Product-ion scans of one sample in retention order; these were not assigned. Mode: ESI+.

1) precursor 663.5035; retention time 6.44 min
strong (>30%): 383.148 439.208 440.213 495.271 496.273 551.329 552.332 607.397
medium (5-30%): 147.121 150.097 307.119 328.078 384.152 608.400 609.384 661.485
weak (<5%): 274.996 560.400

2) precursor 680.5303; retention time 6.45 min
strong (>30%): 495.270 551.337 607.396
medium (5-30%): 260.170 261.130 281.257 307.118 363.164 383.146 399.972 439.208 496.280 497.257 552.331 563.362 608.409 663.455 664.456

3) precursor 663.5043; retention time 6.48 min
strong (>30%): 383.143 439.206 495.269 551.337 552.335
medium (5-30%): 384.150 440.211 441.215 496.275 553.331 607.404 608.395 661.486
weak (<5%): 289.014 345.704 442.180 552.131 609.389

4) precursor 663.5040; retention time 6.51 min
strong (>30%): 383.146 439.205 495.271 496.273 551.335 552.340
medium (5-30%): 307.107 327.082 384.164 440.213 441.220 497.264 607.391 608.411 661.490
weak (<5%): 251.059 363.187 609.379

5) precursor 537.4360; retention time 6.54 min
strong (>30%): 255.238 276.170 341.027 393.092 479.265 528.602

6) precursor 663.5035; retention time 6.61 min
strong (>30%): 383.143 439.207 495.269 496.269 551.331 607.395
medium (5-30%): 327.085 384.148 440.211 497.274 506.389 552.338 553.344 608.397
weak (<5%): 480.033 522.888 523.442 554.344

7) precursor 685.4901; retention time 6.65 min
strong (>30%): 230.103 327.208 385.156 440.219 496.286 497.262 527.590 527.810 552.331 553.338 610.386 615.230 634.975 683.419

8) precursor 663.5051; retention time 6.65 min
strong (>30%): 383.144 439.206 495.270 551.330 607.395
medium (5-30%): 327.085 363.178 384.147 440.214 496.276 497.277 552.332 608.394
weak (<5%): 216.925 307.118 553.323 608.049 609.424

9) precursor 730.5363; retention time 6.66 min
strong (>30%): 685.436 686.441 687.449
medium (5-30%): 688.451
weak (<5%): 377.217 498.472 658.561 703.467 727.507

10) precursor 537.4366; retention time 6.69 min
strong (>30%): 197.981 260.159 322.212 369.218 388.290 425.229 525.221

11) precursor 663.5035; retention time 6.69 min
strong (>30%): 383.145 439.204 495.268 496.270 551.335 607.390
medium (5-30%): 327.083 384.145 440.209 497.276 552.331 608.394
weak (<5%): 147.120 250.120 251.052 307.120 328.083 363.183

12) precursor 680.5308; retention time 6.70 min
strong (>30%): 439.208 495.260 551.328 607.388
medium (5-30%): 166.055 326.770 328.073 364.184 383.131 442.220 496.272 552.327 557.430 608.402 609.402 642.919 663.455 664.446

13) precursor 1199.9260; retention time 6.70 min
strong (>30%): 537.399
medium (5-30%): 538.401 539.395 685.436
weak (<5%): 686.436

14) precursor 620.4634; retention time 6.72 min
strong (>30%): 240.959 242.956 288.205 409.151 416.182 537.380 577.341 578.343 579.339
medium (5-30%): 150.941 188.107 196.942 265.170 384.295 399.270 411.148 581.352 618.484

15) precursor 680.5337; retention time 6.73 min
strong (>30%): 439.213 495.272 551.338 607.396
medium (5-30%): 273.149 370.071 383.150 384.157 440.239 496.278 497.279 538.432 553.360 571.515 608.396 609.403 663.460 664.490

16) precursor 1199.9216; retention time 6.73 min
strong (>30%): 537.399 538.402
medium (5-30%): 539.402 685.440 686.441

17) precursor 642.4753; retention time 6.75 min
strong (>30%): 144.082 172.122 177.109 183.105 324.160 377.224 422.250 441.336 442.462 598.399 599.460 612.752

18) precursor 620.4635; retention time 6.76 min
strong (>30%): 240.964 242.960 409.154 577.345 578.344
medium (5-30%): 89.068 102.071 131.092 186.955 199.095 210.117 223.157 283.259 377.205 411.151 579.327 580.341 617.415

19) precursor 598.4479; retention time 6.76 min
strong (>30%): 99.111 144.082 596.306
medium (5-30%): 340.791 419.243 570.296

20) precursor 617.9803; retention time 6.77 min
strong (>30%): 240.964 409.152 577.338 579.332
medium (5-30%): 89.062 100.116 132.049 166.105 177.109 222.951 242.965 283.259 284.215 317.231 411.149 515.350 569.322 605.186

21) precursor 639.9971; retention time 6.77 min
strong (>30%): 87.046 89.062 166.097 261.127 261.271 301.093 538.407

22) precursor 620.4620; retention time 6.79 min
strong (>30%): 240.965 242.967 409.149 577.338 578.338 579.343
medium (5-30%): 144.085 168.942 199.094 253.174 351.332 375.201 411.146 412.147 537.401 538.392 557.685 580.322

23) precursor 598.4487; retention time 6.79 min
strong (>30%): 127.072 166.096 596.299
medium (5-30%): 170.088 171.137 177.117 242.150 376.239 377.198 501.337 511.176 537.386 538.406 539.146 539.398 543.396 554.889

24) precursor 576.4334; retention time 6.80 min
strong (>30%): 240.965 309.199
medium (5-30%): 89.068 91.070 100.020 116.021 158.095 195.121 242.962 260.179 312.108 431.151 432.144 487.391 488.208 489.208 573.401 574.370

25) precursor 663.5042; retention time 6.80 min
strong (>30%): 383.140 439.206 495.270 496.271 551.332
medium (5-30%): 327.086 384.148 440.214 552.329 607.394 608.411
weak (<5%): 251.057 363.189 381.162 497.274 553.337 609.394 623.654

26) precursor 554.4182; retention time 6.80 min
strong (>30%): 177.108 219.128 295.160 331.314 421.229 506.416 551.381

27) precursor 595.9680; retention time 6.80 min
strong (>30%): 166.096 265.969
medium (5-30%): 282.155 310.309 377.204 396.421 421.242 429.286 481.261 497.320 498.287 540.390 591.914

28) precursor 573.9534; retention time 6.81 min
strong (>30%): 89.062 102.071 116.021 124.087 166.113 212.089 242.984 265.231 291.122 299.050 300.308 301.159 368.172 415.869 445.200 463.295 499.027 543.269

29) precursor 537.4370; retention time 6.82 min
strong (>30%): 369.210 373.007 460.323 462.267 519.089 533.375 534.390 535.514

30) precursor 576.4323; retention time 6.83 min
strong (>30%): 72.093 133.091 166.088 169.208 235.061 242.954 259.173 347.186 375.177 409.150 421.229 445.187 465.177 533.301 537.298 543.284 545.247 553.239

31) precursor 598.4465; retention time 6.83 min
strong (>30%): 89.062 398.340 555.370 596.288
medium (5-30%): 133.091 431.230 465.218 497.287 498.387 569.337

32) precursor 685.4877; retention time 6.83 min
strong (>30%): 89.074 258.148 274.900 388.366 439.209 457.387 532.345 540.198 599.491 609.393 683.426

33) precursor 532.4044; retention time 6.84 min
strong (>30%): 73.032 89.014 105.009 161.034 177.117 274.171 419.204 529.422

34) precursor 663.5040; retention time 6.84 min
strong (>30%): 383.146 439.207 495.269 551.332
medium (5-30%): 327.080 384.142 440.208 441.204 496.272 552.337 553.348 607.392 608.391
weak (<5%): 251.049 307.118 453.687 496.513 609.403

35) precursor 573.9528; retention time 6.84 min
strong (>30%): 85.107 133.091 177.121 203.117 240.973 289.092 289.191 300.164 307.118 310.208 333.185 368.148 375.209 377.212 445.187 453.212 551.336

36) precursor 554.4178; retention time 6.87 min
strong (>30%): 197.085 222.148 244.119 256.145 270.189 272.201 297.267 303.065 377.180 391.210 411.126 441.457 519.380 525.967 552.395

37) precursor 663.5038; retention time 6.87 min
strong (>30%): 383.142 439.203 495.267 551.330
medium (5-30%): 327.084 384.141 440.212 496.271 497.280 552.334 553.336 607.393 608.395
weak (<5%): 161.131 307.121 419.217 514.974 609.405

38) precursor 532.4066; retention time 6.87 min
strong (>30%): 77.012 89.008 105.002 143.021 161.034 163.152 177.109 221.142 223.204 241.923 273.191 275.154 301.248 387.362 411.151 487.420

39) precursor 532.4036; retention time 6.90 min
strong (>30%): 89.014 105.009 143.020 144.075 213.178 323.174 334.199 361.211 413.301 493.407 509.881

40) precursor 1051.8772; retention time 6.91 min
strong (>30%): 537.400
medium (5-30%): 538.402 539.403

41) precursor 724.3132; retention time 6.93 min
strong (>30%): 683.237 685.440
medium (5-30%): 667.203 684.239 685.239 686.448
weak (<5%): 333.039 359.061 367.076 686.244

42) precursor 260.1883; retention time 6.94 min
strong (>30%): 175.069
medium (5-30%): 146.067 156.003 158.064 159.097 160.074 162.055 176.081 187.095 189.084 202.102 258.173

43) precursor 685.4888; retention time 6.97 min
strong (>30%): 643.295
medium (5-30%): 644.299 645.305 683.225
weak (<5%): 205.989 223.062 286.185 297.268 357.272 371.164 375.178 385.145 401.081 415.117 488.463 539.192 552.326 667.209

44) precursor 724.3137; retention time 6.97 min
strong (>30%): 683.234 685.439
medium (5-30%): 359.044 415.102 667.206 669.217 684.237 685.234 686.227 686.441
weak (<5%): 129.992 223.047 333.036 399.079 417.093 628.191 629.184 668.207

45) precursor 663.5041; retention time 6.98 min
strong (>30%): 439.202 495.271 551.331
medium (5-30%): 272.185 289.006 327.083 383.146 384.151 404.253 413.275 496.280 497.261 504.340 509.173 552.342 607.394 608.395 643.293

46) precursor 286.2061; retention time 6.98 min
strong (>30%): 105.074 175.069 186.058 188.077 200.077 283.131
medium (5-30%): 130.072 142.070 159.071 160.081 172.081 176.076 187.068 189.079 199.095 214.091 284.204

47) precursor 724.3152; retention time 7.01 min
strong (>30%): 683.234 685.439 686.445
medium (5-30%): 212.099 433.113 439.197 607.390 667.209 669.194 684.242 685.229 686.241
weak (<5%): 242.201 297.114 359.048 399.084 415.402 668.175

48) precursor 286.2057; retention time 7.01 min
strong (>30%): 146.062 175.068 186.060
medium (5-30%): 141.061 144.090 147.074 154.066 158.072 159.075 172.089 188.078 189.088 198.101 200.073 215.108 224.110 228.117 258.200

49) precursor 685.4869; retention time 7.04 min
strong (>30%): 173.077 211.088 260.190 497.269 531.860 584.340 643.292

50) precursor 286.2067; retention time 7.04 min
strong (>30%): 146.065 175.068 186.057 187.072
medium (5-30%): 147.074 159.070 162.060 172.084 176.075 188.081 189.079 200.074 201.078 203.090 266.001 284.202 284.333

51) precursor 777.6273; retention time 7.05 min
strong (>30%): 158.970 260.169 288.194 397.285 401.489 431.456 507.149 538.407 775.734
medium (5-30%): 116.152 163.120 261.160 298.323 443.333 537.409 760.506

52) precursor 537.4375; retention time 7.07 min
strong (>30%): 147.028 242.151 260.180 274.140 286.185 367.116 369.239

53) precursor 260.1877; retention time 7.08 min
strong (>30%): 175.065 188.074
medium (5-30%): 93.064 147.075 159.065 176.064 177.117 186.089 187.048 189.079 198.098 199.932 202.092 214.118

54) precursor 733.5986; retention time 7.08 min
strong (>30%): 120.108 219.185 300.242 315.214 334.945 340.215 342.287 369.348 371.176 396.219 530.480 597.511 654.952 688.285 729.415

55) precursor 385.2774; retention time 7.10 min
strong (>30%): 102.017 161.000 273.125
medium (5-30%): 118.978 162.994 274.129 275.124
weak (<5%): 84.989 103.008 120.976 162.014 182.029 214.147 231.100 274.022 276.139

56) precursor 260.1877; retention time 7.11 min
strong (>30%): 175.065
medium (5-30%): 120.052 130.065 146.059 147.070 148.081 159.080 160.073 162.067 172.081 174.060 176.076 186.086 188.076 189.073 230.095 246.120 258.158

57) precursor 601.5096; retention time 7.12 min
strong (>30%): 227.078 256.145 260.173 261.172 288.195 561.397 599.539
medium (5-30%): 598.713

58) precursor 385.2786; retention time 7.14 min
strong (>30%): 102.017 161.000 273.125
medium (5-30%): 118.976 162.000 162.994 274.130 275.125
weak (<5%): 103.020

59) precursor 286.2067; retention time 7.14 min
strong (>30%): 175.068 186.058
medium (5-30%): 119.076 144.052 146.065 147.071 159.075 172.078 173.089 174.060 187.066 188.075 189.081 270.113 284.340
weak (<5%): 156.091 163.153 284.209

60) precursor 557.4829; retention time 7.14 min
strong (>30%): 254.160 256.145 288.195 302.197 386.247 458.289 521.345 553.556 554.425 554.581 554.802 555.368 555.883

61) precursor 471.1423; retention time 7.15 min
strong (>30%): 172.121 469.389
medium (5-30%): 108.082 117.061 173.120 203.191 284.216 401.120 468.443
weak (<5%): 116.056 249.064 286.035 319.211 354.339 368.370 386.185 445.485 454.395

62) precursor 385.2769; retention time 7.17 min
strong (>30%): 161.002 273.127
medium (5-30%): 102.015 118.972 120.087 126.040 162.002 172.123 274.135 283.259 288.194 365.755 382.276 383.329
weak (<5%): 175.020

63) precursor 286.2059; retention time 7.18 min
strong (>30%): 175.068 186.059
medium (5-30%): 120.045 146.065 158.063 159.075 174.064 176.079 187.062 188.075 189.079 191.788 198.098 200.094 202.087 270.186 284.210
weak (<5%): 184.073

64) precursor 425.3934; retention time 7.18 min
strong (>30%): 171.020 234.163 309.289 357.139 423.334

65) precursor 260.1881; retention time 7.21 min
strong (>30%): 147.075 159.074 175.068 186.059 188.074
medium (5-30%): 119.083 146.066 148.075 158.071 161.058 162.060 163.062 172.073 176.073 189.076 201.078 204.106 258.152

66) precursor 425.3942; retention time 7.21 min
strong (>30%): 423.327
medium (5-30%): 133.106 271.087 315.224 385.182 407.295 423.095

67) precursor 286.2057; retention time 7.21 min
strong (>30%): 175.064 186.060
medium (5-30%): 121.052 146.067 147.069 158.067 159.077 162.060 164.073 176.069 187.059 188.076 198.097 200.084 241.110 259.183 273.201 284.324

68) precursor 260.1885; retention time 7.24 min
strong (>30%): 146.062 175.068
medium (5-30%): 119.076 144.090 147.069 158.071 159.078 160.073 176.065 177.075 186.060 188.079 189.082 200.106 245.185 258.189

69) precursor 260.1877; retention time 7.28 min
strong (>30%): 175.068
medium (5-30%): 120.079 146.063 147.068 159.070 163.062 176.072 186.057 187.068 188.077 201.069 258.157

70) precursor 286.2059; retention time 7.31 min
strong (>30%): 175.063 186.058
medium (5-30%): 132.041 146.066 147.069 148.048 154.065 159.070 162.058 174.062 176.069 187.061 188.073 201.082 202.087 214.098 227.124 284.335

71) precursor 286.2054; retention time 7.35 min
strong (>30%): 175.066 186.056 188.078 284.343
medium (5-30%): 130.071 156.066 159.049 174.059 177.074 177.159 187.059 198.084 201.078 202.100 226.137 256.205

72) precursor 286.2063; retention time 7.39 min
strong (>30%): 175.064 186.060
medium (5-30%): 146.068 156.106 159.082 169.125 173.085 176.067 185.094 187.063 188.071 189.087 200.067 228.106 242.170 270.238 284.171 284.300

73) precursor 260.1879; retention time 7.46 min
strong (>30%): 102.891 146.063 175.067 176.076
medium (5-30%): 159.074 186.097 188.073 189.076

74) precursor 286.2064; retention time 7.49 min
strong (>30%): 175.065 186.063 187.069 188.073 284.347
medium (5-30%): 147.074 162.064 172.089 176.076 180.142 198.098 199.066 200.078 201.072 202.087 256.145 284.108 284.223

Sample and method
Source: Pseudomonas aeruginosa
Mass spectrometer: microTOF LC
Genotype: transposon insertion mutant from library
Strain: PA14
Extract: ethyl acetate/methanol
Study: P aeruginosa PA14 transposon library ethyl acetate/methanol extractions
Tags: proteomics
